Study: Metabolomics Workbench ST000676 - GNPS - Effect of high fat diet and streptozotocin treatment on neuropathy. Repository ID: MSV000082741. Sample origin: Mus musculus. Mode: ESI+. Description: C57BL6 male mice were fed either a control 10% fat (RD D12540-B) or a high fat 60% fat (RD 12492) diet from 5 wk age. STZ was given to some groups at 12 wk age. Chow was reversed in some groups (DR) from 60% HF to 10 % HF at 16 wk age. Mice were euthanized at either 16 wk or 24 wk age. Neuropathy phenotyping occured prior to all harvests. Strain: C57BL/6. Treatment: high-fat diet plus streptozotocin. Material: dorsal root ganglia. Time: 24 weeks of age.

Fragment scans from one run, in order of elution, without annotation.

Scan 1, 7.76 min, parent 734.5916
184.0733,309;
339.2896,26;
340.2959,81;
341.2967,114;
342.2984,63;
343.3043,15;
392.2906,20;
393.2961,47;
394.2961,60;
395.3051,43;
591.5653,89;
592.5765,158;
593.5727,999

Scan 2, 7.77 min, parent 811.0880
184.0735,232;
264.2675,264;
265.2718,130;
266.2757,55;
612.6012,53;
618.6124,52;
627.5823,176;
628.5912,73;
629.6027,102;
630.6133,999;
631.6140,189;
632.6169,56;
648.6274,761;
649.6301,156;
751.5760,329;
752.5692,54;
792.6693,419;
793.6678,121

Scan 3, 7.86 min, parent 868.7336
59.0643,29;
264.2687,37;
612.6064,34;
630.6169,145;
648.6265,22;
792.6674,332;
810.6777,100;
865.9543,11;
868.7305,999

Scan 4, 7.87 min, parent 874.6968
184.0731,80;
689.6407,999;
816.6456,828

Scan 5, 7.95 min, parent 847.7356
184.0740,93;
649.6349,17;
650.6427,30;
661.6104,98;
662.6137,999;
667.6418,18;
668.6423,57;
788.6027,16;
789.6138,108;
789.6796,515;
830.7020,74

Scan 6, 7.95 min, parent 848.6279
184.0728,152;
661.6131,79;
662.6139,119;
663.6187,622;
707.5983,307;
789.6676,29;
790.6686,999;
831.7018,50

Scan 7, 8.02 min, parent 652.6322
59.0644,18;
252.2701,33;
264.2682,131;
266.2870,21;
267.2858,19;
282.2805,17;
284.2988,25;
285.2987,38;
355.2870,40;
379.2839,54;
407.3093,30;
547.4692,45;
575.5068,20;
604.6005,47;
616.6089,131;
617.5533,18;
633.6312,16;
634.6320,999

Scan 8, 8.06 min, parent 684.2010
73.0494,8;
207.0324,20;
221.0844,41;
266.9996,18;
281.0542,32;
295.0981,8;
341.0162,165;
355.0711,96;
400.9781,23;
415.0240,6;
429.0870,220;
445.1224,10;
474.9919,10;
651.1446,6;
666.6503,9;
667.5175,6;
667.5585,9;
684.1996,999

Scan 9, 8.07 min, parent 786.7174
184.0732,13;
266.2841,24;
284.2952,61;
302.3043,25;
340.3575,36;
588.6065,36;
606.6155,547;
624.6260,999;
768.6663,39

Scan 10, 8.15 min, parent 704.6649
59.0644,134;
60.0708,6;
184.0724,24;
264.2666,9;
313.2627,8;
313.2822,19;
340.2956,5;
341.3066,7;
563.5220,8;
589.5347,7;
628.6002,17;
628.6239,14;
646.6247,15;
704.6644,999

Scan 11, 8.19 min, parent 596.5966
95.0900,29;
284.2934,162;
309.1696,52;
311.2703,26;
312.3133,39;
313.2706,52;
314.2994,39;
337.2711,173;
339.2855,54;
561.5150,183;
561.5401,67;
578.5215,106;
578.5809,506;
578.6229,199;
579.4827,53;
579.5092,27;
579.5431,44;
596.5898,999

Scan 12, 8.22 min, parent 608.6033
236.2280,25;
250.2526,120;
252.2693,41;
264.2696,309;
268.2626,35;
278.2805,37;
282.2778,51;
292.3035,29;
339.2881,20;
354.4062,19;
424.4946,10;
496.2589,11;
560.5691,24;
560.5885,14;
572.5744,113;
590.5870,999;
608.5945,263

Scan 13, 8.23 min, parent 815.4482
86.0983,36;
104.1077,19;
125.0002,91;
166.0629,19;
184.0728,999;
184.8568,89;
184.9617,64;
185.0671,53;
185.1674,67;
614.6227,28;
738.6127,34;
797.6845,398;
813.0920,202

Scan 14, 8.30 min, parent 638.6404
263.2326,13;
266.2817,41;
283.2657,13;
284.2948,81;
302.3032,22;
337.2729,175;
339.2906,143;
341.3049,199;
354.3720,68;
354.4111,16;
602.6150,46;
603.5341,502;
618.6458,16;
620.6295,869;
621.5391,30;
621.5687,13;
621.6255,9;
638.6415,999

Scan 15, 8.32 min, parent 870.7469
59.0640,93;
125.0010,38;
184.0739,956;
264.2693,115;
614.6230,107;
632.6339,445;
650.6436,71;
794.6861,999;
812.6964,300;
867.9179,131

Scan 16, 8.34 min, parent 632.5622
252.2676,102;
264.2687,999;
282.2784,167;
354.4096,520;
368.3902,37;
602.6205,75;
614.6215,343;
630.6100,24

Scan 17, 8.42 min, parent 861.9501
184.0728,71;
264.2691,32;
265.2703,25;
354.4084,756;
645.6379,29;
646.6400,160;
648.6664,26;
662.6155,204;
663.6478,79;
664.6519,230;
675.6191,55;
676.6299,611;
682.6595,54;
803.6281,85;
803.6656,74;
826.7017,999;
844.7130,555;
861.9393,280

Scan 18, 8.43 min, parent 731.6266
59.0642,71;
184.0741,492;
265.2544,89;
294.3170,86;
339.2914,999;
340.2922,821;
341.3088,49;
392.2920,667;
393.2941,440;
463.2993,69;
590.5550,418;
590.5901,66;
605.5183,56;
605.5576,155;
612.6212,85;
630.6211,673;
713.5425,85;
713.5967,97

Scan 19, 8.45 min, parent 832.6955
184.0733,99;
185.0761,21;
186.0784,15;
634.6466,49;
635.6476,218;
647.5879,24;
650.6401,15;
651.6459,31;
652.6500,194;
653.6605,446;
668.6548,21;
669.6595,48;
670.6569,147;
691.6397,18;
797.7037,12;
814.7036,17;
815.7134,547;
832.7034,999

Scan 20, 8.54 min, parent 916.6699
184.0735,10;
652.6572,10;
711.6189,8;
733.6075,89;
814.7142,9;
857.5974,120;
858.6854,113;
916.6749,999

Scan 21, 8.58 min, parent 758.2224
147.0659,16;
184.0724,71;
207.0307,12;
221.0813,18;
281.0513,135;
339.2914,30;
341.0189,63;
355.0690,44;
367.3151,42;
369.3403,29;
390.2749,10;
392.2888,13;
415.0383,33;
420.3221,15;
429.0885,78;
503.1102,115;
617.5898,35;
758.2146,999

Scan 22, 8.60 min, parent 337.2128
59.0637,999;
105.0692,13;
279.0831,21;
279.1001,70;
337.2156,723

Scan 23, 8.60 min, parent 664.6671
59.0629,59;
264.2681,291;
282.2775,69;
341.3032,103;
384.1456,48;
439.2003,74;
440.2068,86;
495.2635,209;
496.2664,441;
551.3262,78;
552.3313,408;
606.6201,140;
607.3849,60;
608.3931,613;
628.6309,60;
629.5446,58;
646.6451,999;
664.6633,913

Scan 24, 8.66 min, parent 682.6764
59.0655,14;
265.2625,16;
439.1968,16;
441.2053,33;
496.2617,33;
496.2798,49;
497.2705,103;
552.3240,89;
553.3281,98;
553.3691,14;
608.3943,63;
609.3953,278;
619.6122,15;
637.6299,27;
664.4694,52;
664.6547,48;
665.4561,999;
682.6723,378

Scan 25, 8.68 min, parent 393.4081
57.0743,32;
71.0866,45;
113.1335,30;
121.0299,21;
149.0234,659;
150.0271,562;
151.0297,355;
167.0326,79;
168.0359,89;
169.0393,58;
263.1606,33;
280.1613,98;
281.1621,48;
281.1748,20;
375.3935,32;
376.2541,93;
376.2766,20;
393.4096,999

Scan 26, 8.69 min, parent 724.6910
59.0647,77;
88.1142,259;
306.2847,119;
495.2657,246;
496.2741,109;
551.3212,224;
552.3237,206;
608.3776,265;
608.4120,126;
618.6119,294;
618.6292,89;
619.6255,146;
636.6122,148;
636.6507,180;
664.4496,999;
689.5917,85;
689.6230,117;
707.5015,233

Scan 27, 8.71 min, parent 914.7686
184.0725,21;
264.2726,13;
524.5684,26;
618.6010,22;
794.6713,14;
812.6856,17;
815.6940,13;
823.7231,16;
827.5541,29;
838.6873,23;
838.7060,27;
838.7363,23;
854.5715,50;
854.6080,50;
856.6622,26;
856.7051,212;
870.7207,17;
914.7678,999

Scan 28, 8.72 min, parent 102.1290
53.0039,7;
57.0735,17;
58.0685,58;
60.0481,708;
60.0845,295;
61.0674,16;
72.0835,10;
74.0988,25;
84.0839,14;
102.1292,999

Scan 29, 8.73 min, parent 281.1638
121.0303,38;
122.0321,46;
123.0359,36;
149.0237,526;
149.8849,15;
150.0272,810;
151.0293,999;
205.0883,40;
206.0904,63;
207.0916,156;
281.1658,238

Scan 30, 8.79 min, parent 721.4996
59.0631,37;
184.0732,21;
265.2499,19;
310.3091,14;
421.3314,32;
422.3228,18;
422.3469,21;
423.3557,12;
424.3577,14;
580.5267,40;
580.5529,16;
601.5193,21;
602.5049,40;
602.5311,37;
606.5513,257;
704.5571,41;
704.6201,48;
721.5004,999

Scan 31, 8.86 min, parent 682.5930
265.2553,20;
381.3031,26;
383.3174,206;
409.3325,331;
496.2765,40;
497.2670,25;
549.4805,18;
552.3259,26;
552.3439,24;
553.3416,72;
577.5228,376;
609.3932,72;
646.6451,36;
664.6629,92;
665.4568,300;
665.5756,17;
665.6293,34;
682.5884,999

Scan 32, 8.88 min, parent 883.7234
184.0741,127;
689.6385,15;
711.6275,80;
835.6140,137;
836.6379,11;
872.7088,999;
873.7081,111

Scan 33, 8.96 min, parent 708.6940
59.0636,67;
263.2393,13;
407.3143,168;
409.3291,152;
411.3456,133;
435.3344,10;
435.3571,8;
452.5158,10;
575.5033,27;
593.5401,11;
603.5330,280;
632.6059,9;
632.6368,24;
650.6450,25;
663.4375,11;
691.5576,10;
691.6429,14;
708.6906,999

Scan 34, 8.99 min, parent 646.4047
264.2656,130;
278.2862,21;
333.2755,47;
341.2902,24;
368.4255,999;
452.5276,27;
588.5991,58;
591.3821,19;
611.5935,20;
628.5070,44;
628.6038,44;
628.6174,20;
628.6322,80;
629.4508,44;
629.5017,20;
629.5909,98;
629.6121,28;
646.3954,65

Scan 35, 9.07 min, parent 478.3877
88.1141,999;
478.3873,903

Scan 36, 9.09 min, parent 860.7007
184.0731,113;
185.0792,7;
412.4498,16;
413.4555,21;
675.6249,107;
860.7043,999

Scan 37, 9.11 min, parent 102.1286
57.0738,20;
58.0686,53;
60.0480,593;
60.0843,284;
61.0677,9;
72.0844,8;
74.0986,39;
84.0837,13;
102.1287,999

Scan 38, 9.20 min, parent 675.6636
281.2842,18;
360.3518,312;
638.5855,26;
640.6265,999;
641.6853,18;
642.0860,20;
642.2892,45;
642.6649,153;
658.6381,63;
675.6633,87

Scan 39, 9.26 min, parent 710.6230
264.2690,7;
409.3312,242;
411.3474,195;
437.3607,45;
465.3907,8;
521.4557,11;
523.4558,7;
523.4765,8;
549.4880,7;
577.5180,60;
605.5457,219;
623.6365,8;
642.6303,15;
674.6742,7;
692.6718,17;
692.7005,24;
693.5781,7;
710.6239,999

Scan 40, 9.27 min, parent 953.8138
149.0233,58;
184.0739,53;
185.0769,12;
205.0864,67;
279.1597,245;
296.1877,10;
360.3489,59;
640.6260,999;
658.6442,38;
674.6475,11;
675.6669,364;
836.6186,28;
846.5150,13;
876.5827,10;
895.6936,86;
936.7155,17

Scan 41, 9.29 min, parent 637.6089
268.3000,431;
269.3031,329;
286.3113,71;
287.3118,49;
368.3871,118;
369.3928,173;
564.6092,63;
618.6497,32;
619.5914,27;
619.6545,999;
620.6345,22;
637.6021,24

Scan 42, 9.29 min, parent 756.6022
264.2728,17;
337.2435,120;
337.2647,21;
478.5345,80;
483.3765,25;
551.5045,26;
573.4899,48;
615.5714,34;
627.4923,16;
661.6089,16;
696.5814,205;
697.4663,61;
697.4886,17;
738.6263,65;
739.5732,36;
739.5955,17;
739.6284,42;
756.6022,999

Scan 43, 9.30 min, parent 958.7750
184.0729,63;
301.1416,41;
523.4706,13;
680.6205,163;
900.7375,999

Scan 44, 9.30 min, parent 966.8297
239.2402,15;
264.2681,83;
383.2802,15;
401.2907,34;
520.5056,13;
530.5317,59;
548.5385,210;
566.5535,39;
576.5588,14;
576.6403,15;
849.6320,12;
906.7485,21;
906.7969,14;
908.7063,52;
931.7646,11;
948.8213,999;
966.8238,704

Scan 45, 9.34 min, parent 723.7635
88.1140,46;
337.2712,87;
338.2753,65;
339.2890,144;
340.2940,88;
423.3869,98;
424.3880,112;
425.3993,113;
426.4033,130;
495.2598,43;
551.3311,65;
607.3888,106;
663.4499,356;
687.6415,38;
688.6309,999;
706.6200,35;
706.6536,66;
723.7721,119

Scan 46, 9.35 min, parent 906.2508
221.0808,19;
266.9914,7;
281.0497,29;
295.1040,8;
341.0164,38;
355.0707,94;
369.1244,10;
400.9958,27;
415.0304,11;
429.0877,108;
489.0599,13;
503.1345,8;
504.3454,21;
618.4866,28;
717.6956,8;
846.5832,11;
847.6425,35;
906.2547,999

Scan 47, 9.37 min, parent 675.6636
360.3518,160;
640.6255,999;
658.6334,24;
675.6616,123

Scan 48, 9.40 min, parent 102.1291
57.0729,18;
58.0681,70;
60.0477,739;
60.0843,281;
61.0698,11;
72.0845,10;
74.0982,64;
84.0819,12;
102.1288,999

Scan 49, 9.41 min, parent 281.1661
57.0727,10;
65.0406,11;
93.0347,11;
94.0375,11;
121.0289,23;
122.0323,29;
123.0330,28;
127.0896,13;
149.0240,593;
150.0266,835;
151.0289,999;
205.0862,40;
206.0903,77;
207.0929,174;
281.1661,271

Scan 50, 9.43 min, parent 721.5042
59.0644,32;
184.0709,7;
397.2731,8;
451.2257,10;
580.5413,20;
605.5579,6;
606.5550,71;
620.6851,9;
634.6650,12;
634.6946,8;
663.6334,42;
663.6656,13;
663.6877,7;
703.6608,7;
721.5005,999

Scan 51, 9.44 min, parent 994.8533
264.2716,12;
265.2697,11;
284.2924,12;
427.3047,16;
548.5353,12;
550.5535,168;
568.5637,425;
574.5546,11;
575.5663,14;
576.5569,25;
578.5906,9;
594.5587,8;
594.5810,11;
596.5963,26;
716.6183,8;
934.5859,7;
976.8525,73;
994.8557,999

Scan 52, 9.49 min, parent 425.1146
57.0740,65;
197.1016,162;
282.3187,48;
283.3240,97;
300.3255,300;
301.3320,999;
407.2896,524

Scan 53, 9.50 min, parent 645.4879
123.1164,45;
135.1209,141;
197.0817,999;
263.2608,131;
264.2664,689;
264.2802,131;
265.2685,131;
367.3990,155;
480.5562,575;
481.5520,664;
627.5964,296;
627.6461,101

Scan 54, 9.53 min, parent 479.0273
88.1128,999;
89.1167,156;
321.2001,12

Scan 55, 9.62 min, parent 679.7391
88.1139,101;
592.6382,999;
679.7410,415

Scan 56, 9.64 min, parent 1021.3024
239.2337,41;
264.2683,175;
265.2676,48;
383.2850,24;
401.2860,42;
427.3063,35;
558.5573,49;
576.5684,155;
577.5746,101;
595.5772,24;
602.5717,27;
602.5934,55;
603.5777,23;
620.6049,33;
961.5687,24;
1002.8679,651;
1003.8694,999;
1021.3112,534

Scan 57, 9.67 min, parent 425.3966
57.0718,9;
81.0723,15;
83.0870,14;
88.1148,8;
123.1146,23;
123.1248,10;
124.1172,6;
137.1369,9;
283.3170,21;
284.3162,6;
284.3357,18;
285.3314,19;
300.3243,154;
301.3287,406;
369.3625,7;
369.3929,12;
390.2749,10;
425.3979,999

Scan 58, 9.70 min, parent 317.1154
88.1157,41;
151.0456,32;
256.9647,169;
300.2579,46;
317.1161,999

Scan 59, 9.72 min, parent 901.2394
184.0737,374;
185.0728,20;
254.3217,17;
595.7713,39;
596.7626,216;
597.7736,102;
598.7969,17;
601.5424,15;
603.5446,11;
611.8661,26;
612.8847,169;
613.8754,24;
613.9041,16;
714.5732,14;
716.6443,17;
743.5528,14;
743.6076,12;
901.2298,999

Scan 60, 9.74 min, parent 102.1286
53.0082,9;
57.0739,21;
58.0685,80;
60.0484,645;
60.0847,325;
72.0841,12;
74.0993,69;
84.0823,7;
102.1290,999

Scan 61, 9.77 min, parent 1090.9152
264.2686,26;
427.3063,13;
616.6080,14;
628.5999,115;
630.6163,22;
646.6121,123;
648.6266,20;
664.6233,17;
1072.9082,896;
1073.9069,11;
1090.9082,999

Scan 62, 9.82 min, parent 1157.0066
494.5645,999;
690.6326,11;
1071.8969,158;
1074.8961,21;
1094.8768,11;
1096.8917,78;
1098.9130,60;
1112.8900,22;
1112.9167,26;
1156.9945,961

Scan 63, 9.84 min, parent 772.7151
184.0717,31;
264.2674,32;
339.2823,12;
382.4384,76;
494.4498,10;
494.5632,999;
574.5336,13;
574.5928,13;
592.5602,19;
610.5513,11;
631.5591,53;
657.5850,20;
754.6232,28

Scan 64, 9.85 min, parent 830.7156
184.0733,23;
339.2891,24;
394.4052,23;
531.4377,19;
533.4517,100;
535.4780,42;
557.4457,22;
559.4727,75;
561.4891,30;
571.4720,25;
573.4890,77;
575.5014,71;
587.4923,20;
587.5134,21;
601.5188,78;
689.6381,204;
813.7060,51;
830.7159,999

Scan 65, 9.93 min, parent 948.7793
465.3945,20;
491.3761,26;
493.3894,145;
503.4075,48;
505.4275,30;
507.3653,13;
509.3860,13;
601.5140,34;
603.5344,139;
679.5762,24;
748.6353,12;
761.6435,13;
763.6659,53;
785.6600,21;
791.6722,14;
792.6627,43;
803.6968,67;
948.7824,999

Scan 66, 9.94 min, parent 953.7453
625.5163,19;
682.5125,26;
684.5317,39;
766.6076,45;
768.6209,90;
796.6141,33;
797.6252,319;
807.6425,30;
808.6507,100;
809.6531,19;
811.6143,34;
846.5249,25;
846.5596,24;
848.7863,999;
853.6453,129;
864.5507,19;
907.7379,129;
953.7409,937

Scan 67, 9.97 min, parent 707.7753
88.1146,83;
184.0738,76;
284.2952,49;
312.3340,13;
340.3533,31;
340.3734,47;
353.3604,37;
508.5856,173;
509.5855,326;
510.5756,17;
602.5945,24;
620.6705,999;
622.6938,18;
647.4594,19;
690.5724,19;
690.6781,13;
690.7159,77;
707.7721,393

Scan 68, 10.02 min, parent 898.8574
261.2230,12;
263.2357,21;
264.2404,13;
337.2726,13;
338.2781,13;
508.5811,999;
597.4841,39;
598.4901,122;
599.4995,334;
600.5055,622;
601.5088,664;
602.5209,130;
603.5223,139;
627.5253,12;
863.7355,50;
880.7473,15;
881.7474,568;
895.9033,20

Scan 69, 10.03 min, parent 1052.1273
184.0729,35;
264.2673,64;
265.2713,28;
508.5814,681;
605.5975,23;
606.6243,17;
607.6107,27;
614.6224,22;
615.6259,42;
624.6252,29;
625.6252,43;
632.6351,60;
633.6349,117;
651.6463,36;
652.6592,16;
653.6567,29;
1033.9149,999;
1052.1332,604

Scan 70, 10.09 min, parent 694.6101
153.0904,42;
191.1087,19;
191.1782,24;
205.1234,20;
205.1987,19;
219.1384,35;
265.2509,20;
417.3351,41;
457.3668,76;
471.3758,27;
485.4012,42;
567.4677,19;
579.5312,885;
635.6847,27;
636.6972,35;
676.6526,44;
677.5791,225;
694.6091,999

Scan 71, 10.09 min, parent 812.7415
184.0753,14;
207.9962,14;
264.2687,16;
533.5916,11;
534.5950,999;
627.5307,24;
632.6321,31;
794.6863,64

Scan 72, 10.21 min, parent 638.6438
71.0505,11;
83.0863,10;
109.1038,14;
225.2214,13;
263.2746,48;
264.2695,10;
281.2818,79;
282.3159,65;
295.2960,10;
323.3320,169;
340.3607,16;
400.4117,12;
442.4666,16;
550.5886,17;
578.5953,34;
603.5245,22;
620.6280,293;
638.6473,999

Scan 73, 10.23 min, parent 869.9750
137.1313,120;
184.0745,597;
207.9967,148;
522.5690,235;
522.6077,235;
591.6626,999;
599.4805,168;
601.5291,336;
684.6084,537;
809.8095,292;
810.5728,292;
852.7321,400

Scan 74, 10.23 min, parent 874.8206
263.2362,40;
573.4849,135;
574.4910,421;
575.4974,694;
576.5054,950;
577.5085,999;
578.5212,205;
579.5248,205;
599.5017,183;
600.5065,647;
601.5098,835;
602.5212,260;
603.5251,325;
605.5386,35;
689.6405,170;
839.7356,102;
857.7474,762;
871.9739,45
